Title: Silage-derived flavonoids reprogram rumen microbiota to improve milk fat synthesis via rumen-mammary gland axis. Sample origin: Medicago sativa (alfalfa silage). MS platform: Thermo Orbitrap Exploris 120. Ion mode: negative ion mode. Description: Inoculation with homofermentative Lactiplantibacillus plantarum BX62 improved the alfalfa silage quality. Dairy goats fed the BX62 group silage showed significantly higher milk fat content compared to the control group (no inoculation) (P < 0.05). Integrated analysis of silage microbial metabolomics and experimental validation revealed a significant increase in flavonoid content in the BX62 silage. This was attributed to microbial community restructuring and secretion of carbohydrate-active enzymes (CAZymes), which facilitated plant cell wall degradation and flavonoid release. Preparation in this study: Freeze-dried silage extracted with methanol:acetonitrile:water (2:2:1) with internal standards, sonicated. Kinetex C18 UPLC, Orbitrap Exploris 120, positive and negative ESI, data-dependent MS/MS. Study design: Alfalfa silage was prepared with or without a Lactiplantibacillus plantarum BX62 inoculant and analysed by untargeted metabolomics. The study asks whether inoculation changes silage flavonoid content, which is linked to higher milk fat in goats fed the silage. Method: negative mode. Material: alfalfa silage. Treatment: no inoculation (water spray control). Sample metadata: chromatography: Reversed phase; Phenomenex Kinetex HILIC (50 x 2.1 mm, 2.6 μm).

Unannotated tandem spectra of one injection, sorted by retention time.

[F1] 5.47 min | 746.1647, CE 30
Mz 78.9588 Int 0.04 / Mz 152.9951 Int 0.23 / Mz 171.0056 Int 0.04 / Mz 227.0314 Int 0.08 / Mz 253.2160 Int 0.18 / Mz 255.2316 Int 0.15 / Mz 279.2316 Int 0.19 / Mz 280.2352 Int 0.03 / Mz 281.2472 Int 1.00 / Mz 282.2505 Int 0.17 / Mz 509.2860 Int 0.79 / Mz 510.2896 Int 0.20

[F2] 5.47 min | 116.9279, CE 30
Mz 73.0292 Int 0.02 / Mz 99.9254 Int 0.04 / Mz 116.9280 Int 1.00

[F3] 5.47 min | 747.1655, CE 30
Mz 152.9951 Int 0.22 / Mz 171.0061 Int 0.05 / Mz 227.0311 Int 0.06 / Mz 253.2162 Int 0.09 / Mz 255.2318 Int 1.00 / Mz 279.2317 Int 0.11 / Mz 280.2354 Int 0.07 / Mz 281.2473 Int 0.79 / Mz 282.2506 Int 0.36 / Mz 283.2606 Int 0.08 / Mz 509.2859 Int 0.24 / Mz 510.2895 Int 0.40 / Mz 511.2956 Int 0.12 / Mz 639.2439 Int 0.08

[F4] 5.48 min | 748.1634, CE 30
Mz 78.9587 Int 0.03 / Mz 152.9952 Int 0.13 / Mz 171.0056 Int 0.04 / Mz 255.2318 Int 1.00 / Mz 256.2353 Int 0.15 / Mz 279.2318 Int 0.14 / Mz 281.2473 Int 0.44 / Mz 282.2506 Int 0.14 / Mz 283.2606 Int 0.08 / Mz 509.2869 Int 0.03 / Mz 510.2898 Int 0.05 / Mz 511.2964 Int 0.09 / Mz 639.2440 Int 0.04 / Mz 685.4783 Int 0.04

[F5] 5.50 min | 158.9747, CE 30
Mz 100.9332 Int 1.00 / Mz 101.9333 Int 0.06 / Mz 158.9748 Int 0.03

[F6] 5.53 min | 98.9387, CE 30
Mz 55.0188 Int 0.01 / Mz 98.9388 Int 1.00

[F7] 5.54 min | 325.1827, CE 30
Mz 183.0111 Int 0.02 / Mz 325.1824 Int 1.00

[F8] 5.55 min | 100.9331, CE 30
Mz 99.9254 Int 0.03 / Mz 100.9332 Int 1.00

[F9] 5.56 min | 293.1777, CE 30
Mz 96.9596 Int 0.19 / Mz 293.1776 Int 1.00

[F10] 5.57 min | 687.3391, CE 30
Mz 96.9597 Int 0.19 / Mz 110.9848 Int 0.12 / Mz 116.9281 Int 0.04 / Mz 167.0107 Int 0.07 / Mz 255.2318 Int 1.00 / Mz 256.2351 Int 0.31 / Mz 279.2317 Int 0.86 / Mz 280.2349 Int 0.81 / Mz 281.2466 Int 0.83 / Mz 282.2504 Int 0.09 / Mz 423.2492 Int 0.05 / Mz 517.2089 Int 0.05 / Mz 655.3138 Int 0.11 / Mz 687.3391 Int 0.10

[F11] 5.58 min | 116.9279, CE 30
Mz 73.0292 Int 0.02 / Mz 99.9254 Int 0.04 / Mz 116.9280 Int 1.00

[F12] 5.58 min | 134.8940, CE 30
Mz 75.0085 Int 0.01 / Mz 99.9256 Int 0.01 / Mz 134.8941 Int 1.00

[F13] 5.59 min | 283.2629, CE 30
Mz 80.9648 Int 0.08 / Mz 283.2628 Int 1.00

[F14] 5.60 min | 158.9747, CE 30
Mz 100.9332 Int 1.00 / Mz 101.9333 Int 0.06 / Mz 158.9748 Int 0.03

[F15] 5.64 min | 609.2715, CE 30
Mz 96.9596 Int 0.15 / Mz 277.2161 Int 0.05 / Mz 331.0476 Int 0.02 / Mz 609.2676 Int 1.00

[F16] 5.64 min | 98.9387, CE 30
Mz 97.9309 Int 0.03 / Mz 98.9388 Int 1.00 / Mz 99.0084 Int 0.02

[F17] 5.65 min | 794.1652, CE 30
Mz 94.9806 Int 0.15 / Mz 125.0239 Int 0.04 / Mz 134.9756 Int 0.05 / Mz 148.9899 Int 0.09 / Mz 152.9854 Int 0.12 / Mz 164.9856 Int 0.29 / Mz 178.8838 Int 0.15 / Mz 196.8940 Int 0.15 / Mz 206.9954 Int 0.09 / Mz 225.0063 Int 1.00 / Mz 226.0100 Int 0.05 / Mz 255.2307 Int 0.10 / Mz 537.2708 Int 0.43 / Mz 538.2728 Int 0.10

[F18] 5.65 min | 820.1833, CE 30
Mz 91.0606 Int 0.37 / Mz 94.9805 Int 0.14 / Mz 125.0239 Int 0.06 / Mz 134.9752 Int 0.07 / Mz 148.9906 Int 0.09 / Mz 152.9850 Int 0.12 / Mz 164.9855 Int 0.26 / Mz 206.9957 Int 0.09 / Mz 225.0065 Int 1.00 / Mz 226.0091 Int 0.05 / Mz 255.2318 Int 0.06 / Mz 537.2718 Int 0.16 / Mz 563.2863 Int 0.24 / Mz 564.2896 Int 0.07

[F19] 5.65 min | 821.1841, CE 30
Mz 94.9805 Int 0.23 / Mz 125.0242 Int 0.08 / Mz 148.9908 Int 0.10 / Mz 152.9847 Int 0.13 / Mz 164.9856 Int 0.34 / Mz 206.9966 Int 0.09 / Mz 225.0065 Int 1.00 / Mz 226.0093 Int 0.19 / Mz 227.0028 Int 0.11 / Mz 537.2715 Int 0.11 / Mz 538.2751 Int 0.14 / Mz 563.2859 Int 0.11 / Mz 564.2908 Int 0.21 / Mz 627.3900 Int 0.11

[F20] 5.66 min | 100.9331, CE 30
Mz 99.9254 Int 0.03 / Mz 100.9331 Int 1.00

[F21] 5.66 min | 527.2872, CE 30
Mz 96.9597 Int 0.04 / Mz 100.9331 Int 0.01 / Mz 527.2871 Int 1.00

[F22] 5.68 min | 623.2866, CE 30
Mz 96.9597 Int 0.12 / Mz 277.2159 Int 0.04 / Mz 345.0632 Int 0.02 / Mz 623.2857 Int 1.00

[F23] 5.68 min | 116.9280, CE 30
Mz 73.0292 Int 0.01 / Mz 99.9254 Int 0.03 / Mz 116.9280 Int 1.00

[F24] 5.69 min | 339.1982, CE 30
Mz 183.0114 Int 0.02 / Mz 339.1984 Int 1.00

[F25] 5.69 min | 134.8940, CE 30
Mz 99.9252 Int 0.01 / Mz 134.8941 Int 1.00

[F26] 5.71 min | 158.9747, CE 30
Mz 100.9332 Int 1.00 / Mz 101.9333 Int 0.05 / Mz 158.9747 Int 0.03

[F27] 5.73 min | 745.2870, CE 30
Mz 96.9597 Int 0.14 / Mz 152.9952 Int 0.21 / Mz 227.0316 Int 0.07 / Mz 253.2161 Int 0.16 / Mz 255.2319 Int 0.05 / Mz 279.2319 Int 0.08 / Mz 281.2473 Int 1.00 / Mz 282.2510 Int 0.05 / Mz 501.2135 Int 0.03 / Mz 509.2863 Int 0.73 / Mz 510.2886 Int 0.04 / Mz 637.2297 Int 0.37 / Mz 638.2330 Int 0.07 / Mz 745.2891 Int 0.33

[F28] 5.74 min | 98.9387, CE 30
Mz 97.9309 Int 0.03 / Mz 98.9387 Int 1.00 / Mz 99.0083 Int 0.01

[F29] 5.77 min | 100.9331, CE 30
Mz 99.9254 Int 0.02 / Mz 100.9332 Int 1.00

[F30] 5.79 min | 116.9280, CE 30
Mz 73.0293 Int 0.02 / Mz 99.9254 Int 0.03 / Mz 116.9281 Int 1.00

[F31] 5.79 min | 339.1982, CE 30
Mz 183.0112 Int 0.02 / Mz 339.1982 Int 1.00

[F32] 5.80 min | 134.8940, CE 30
Mz 99.9250 Int 0.01 / Mz 134.8941 Int 1.00

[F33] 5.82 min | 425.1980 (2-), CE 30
Mz 89.0241 Int 0.09 / Mz 113.0240 Int 0.37 / Mz 115.0033 Int 0.09 / Mz 155.0345 Int 0.05 / Mz 157.0134 Int 0.08 / Mz 367.0862 Int 0.14 / Mz 425.1968 Int 0.25 / Mz 437.3037 Int 0.09 / Mz 439.3195 Int 1.00 / Mz 440.3230 Int 0.27 / Mz 441.3254 Int 0.03 / Mz 657.3604 Int 0.04

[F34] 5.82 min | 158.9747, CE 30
Mz 100.9331 Int 1.00 / Mz 101.9333 Int 0.06 / Mz 158.9748 Int 0.03

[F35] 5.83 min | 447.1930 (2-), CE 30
Mz 111.0080 Int 0.08 / Mz 113.0239 Int 0.36 / Mz 152.9951 Int 0.21 / Mz 157.0138 Int 0.08 / Mz 277.2163 Int 0.10 / Mz 279.2308 Int 0.26 / Mz 367.0863 Int 0.17 / Mz 419.3496 Int 0.07 / Mz 425.1966 Int 0.41 / Mz 425.7011 Int 0.19 / Mz 437.3089 Int 0.10 / Mz 439.3195 Int 1.00 / Mz 439.3904 Int 0.08 / Mz 440.3231 Int 0.32

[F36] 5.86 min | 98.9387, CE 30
Mz 55.0187 Int 0.01 / Mz 98.9387 Int 1.00

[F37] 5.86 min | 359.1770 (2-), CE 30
Mz 85.0291 Int 0.17 / Mz 95.0135 Int 0.05 / Mz 113.0239 Int 0.61 / Mz 133.0136 Int 0.04 / Mz 175.0240 Int 0.06 / Mz 235.0447 Int 0.06 / Mz 359.1766 Int 0.29 / Mz 437.3042 Int 0.13 / Mz 438.3069 Int 0.03 / Mz 439.3194 Int 1.00 / Mz 440.3229 Int 0.30 / Mz 441.3266 Int 0.03

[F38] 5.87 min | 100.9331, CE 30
Mz 99.9254 Int 0.03 / Mz 100.9331 Int 1.00

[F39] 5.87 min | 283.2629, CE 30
Mz 80.9648 Int 0.05 / Mz 283.2627 Int 1.00

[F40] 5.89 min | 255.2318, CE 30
Mz 255.2318 Int 1.00 / Mz 255.3027 Int 0.01

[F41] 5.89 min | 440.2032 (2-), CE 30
Mz 101.0240 Int 0.19 / Mz 113.0240 Int 1.00 / Mz 115.0032 Int 0.23 / Mz 119.0344 Int 0.12 / Mz 127.0396 Int 0.07 / Mz 155.0345 Int 0.12 / Mz 157.0134 Int 0.23 / Mz 161.0449 Int 0.07 / Mz 217.0346 Int 0.10 / Mz 277.0555 Int 0.11 / Mz 397.0966 Int 0.34 / Mz 437.3035 Int 0.16 / Mz 440.2083 Int 0.46 / Mz 657.3608 Int 0.14

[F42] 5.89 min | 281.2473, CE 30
Mz 280.2350 Int 0.25 / Mz 281.1395 Int 0.01 / Mz 281.2468 Int 1.00 / Mz 281.3295 Int 0.01

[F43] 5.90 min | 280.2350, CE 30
Mz 59.0137 Int 0.01 / Mz 78.9587 Int 0.01 / Mz 280.2348 Int 1.00

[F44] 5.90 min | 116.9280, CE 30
Mz 73.0292 Int 0.05 / Mz 99.0085 Int 0.01 / Mz 99.9254 Int 0.03 / Mz 116.9280 Int 1.00

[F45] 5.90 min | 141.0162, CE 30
Mz 59.0136 Int 1.00 / Mz 141.0171 Int 0.03

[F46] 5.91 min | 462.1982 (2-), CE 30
Mz 113.0242 Int 0.09 / Mz 137.0602 Int 0.38 / Mz 151.0759 Int 0.08 / Mz 152.9951 Int 0.25 / Mz 277.2164 Int 0.09 / Mz 279.2319 Int 0.33 / Mz 280.2353 Int 0.06 / Mz 281.2466 Int 0.07 / Mz 419.3509 Int 1.00 / Mz 420.3554 Int 0.39 / Mz 439.3200 Int 0.26 / Mz 440.2029 Int 0.10 / Mz 440.3250 Int 0.07 / Mz 446.3374 Int 0.07

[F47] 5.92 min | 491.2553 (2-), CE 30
Mz 277.2159 Int 0.20 / Mz 295.2268 Int 0.09 / Mz 397.2191 Int 0.11 / Mz 469.2420 Int 0.32 / Mz 469.7438 Int 0.40 / Mz 470.2489 Int 1.00 / Mz 470.7511 Int 0.54 / Mz 793.4318 Int 0.20 / Mz 794.4370 Int 0.19 / Mz 795.4492 Int 0.40 / Mz 796.4525 Int 0.15 / Mz 922.4874 Int 0.09 / Mz 923.4961 Int 0.22 / Mz 924.5022 Int 0.11

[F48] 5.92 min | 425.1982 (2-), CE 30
Mz 89.0241 Int 0.09 / Mz 113.0240 Int 0.36 / Mz 115.0032 Int 0.09 / Mz 155.0344 Int 0.04 / Mz 157.0135 Int 0.07 / Mz 359.1771 Int 0.04 / Mz 367.0862 Int 0.17 / Mz 425.1980 Int 0.30 / Mz 437.3043 Int 0.09 / Mz 439.3195 Int 1.00 / Mz 440.3230 Int 0.27 / Mz 657.3629 Int 0.04

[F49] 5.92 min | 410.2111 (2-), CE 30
Mz 89.0241 Int 0.47 / Mz 111.0084 Int 0.36 / Mz 130.0868 Int 0.10 / Mz 152.9952 Int 0.10 / Mz 277.2159 Int 0.11 / Mz 329.0650 Int 0.22 / Mz 410.2100 Int 0.33 / Mz 471.3459 Int 0.12 / Mz 499.3403 Int 0.44 / Mz 500.3448 Int 0.13 / Mz 567.3668 Int 0.22 / Mz 585.3771 Int 0.10 / Mz 627.3873 Int 1.00 / Mz 628.3912 Int 0.39

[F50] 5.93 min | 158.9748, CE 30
Mz 100.9332 Int 1.00 / Mz 101.9333 Int 0.07 / Mz 158.9749 Int 0.03

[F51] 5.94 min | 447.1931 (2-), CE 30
Mz 113.0240 Int 0.29 / Mz 115.0034 Int 0.10 / Mz 118.9689 Int 0.30 / Mz 141.0168 Int 0.06 / Mz 157.0136 Int 0.07 / Mz 200.9446 Int 0.09 / Mz 282.9490 Int 0.10 / Mz 283.2631 Int 0.10 / Mz 365.2646 Int 0.13 / Mz 367.0851 Int 0.21 / Mz 425.1962 Int 0.34 / Mz 425.6995 Int 0.21 / Mz 439.3189 Int 1.00 / Mz 440.3253 Int 0.24

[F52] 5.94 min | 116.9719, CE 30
Mz 73.0292 Int 1.00 / Mz 74.0246 Int 0.08 / Mz 99.0085 Int 0.11 / Mz 99.9254 Int 0.58

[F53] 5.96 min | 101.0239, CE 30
Mz 73.0292 Int 1.00 / Mz 101.0240 Int 0.84

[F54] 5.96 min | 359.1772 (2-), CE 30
Mz 85.0291 Int 0.14 / Mz 95.0134 Int 0.05 / Mz 113.0239 Int 0.53 / Mz 133.0135 Int 0.06 / Mz 175.0241 Int 0.07 / Mz 235.0450 Int 0.08 / Mz 277.2159 Int 0.10 / Mz 359.1762 Int 0.31 / Mz 437.3041 Int 0.14 / Mz 438.3081 Int 0.04 / Mz 439.3195 Int 1.00 / Mz 440.3231 Int 0.29

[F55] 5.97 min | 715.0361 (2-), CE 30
Mz 223.0191 Int 0.78 / Mz 224.0233 Int 0.04 / Mz 255.2336 Int 0.03 / Mz 279.2318 Int 0.21 / Mz 280.2350 Int 0.18 / Mz 281.2462 Int 0.14 / Mz 282.2500 Int 0.03 / Mz 283.2628 Int 0.10 / Mz 284.2652 Int 0.06 / Mz 305.0217 Int 1.00 / Mz 306.0266 Int 0.04 / Mz 387.0244 Int 0.61 / Mz 388.0266 Int 0.05 / Mz 469.0245 Int 0.11

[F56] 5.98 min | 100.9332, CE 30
Mz 59.0136 Int 0.01 / Mz 73.0292 Int 0.02 / Mz 100.9332 Int 1.00

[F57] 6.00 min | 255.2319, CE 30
Mz 255.1609 Int 0.01 / Mz 255.2317 Int 1.00 / Mz 255.2863 Int 0.01 / Mz 255.3024 Int 0.01

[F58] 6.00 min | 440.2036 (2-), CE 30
Mz 101.0240 Int 0.20 / Mz 113.0240 Int 1.00 / Mz 115.0032 Int 0.25 / Mz 119.0345 Int 0.14 / Mz 127.0394 Int 0.06 / Mz 139.0031 Int 0.07 / Mz 155.0343 Int 0.12 / Mz 157.0135 Int 0.22 / Mz 217.0341 Int 0.08 / Mz 277.0552 Int 0.12 / Mz 397.0967 Int 0.38 / Mz 437.3037 Int 0.17 / Mz 440.2059 Int 0.59 / Mz 657.3610 Int 0.11
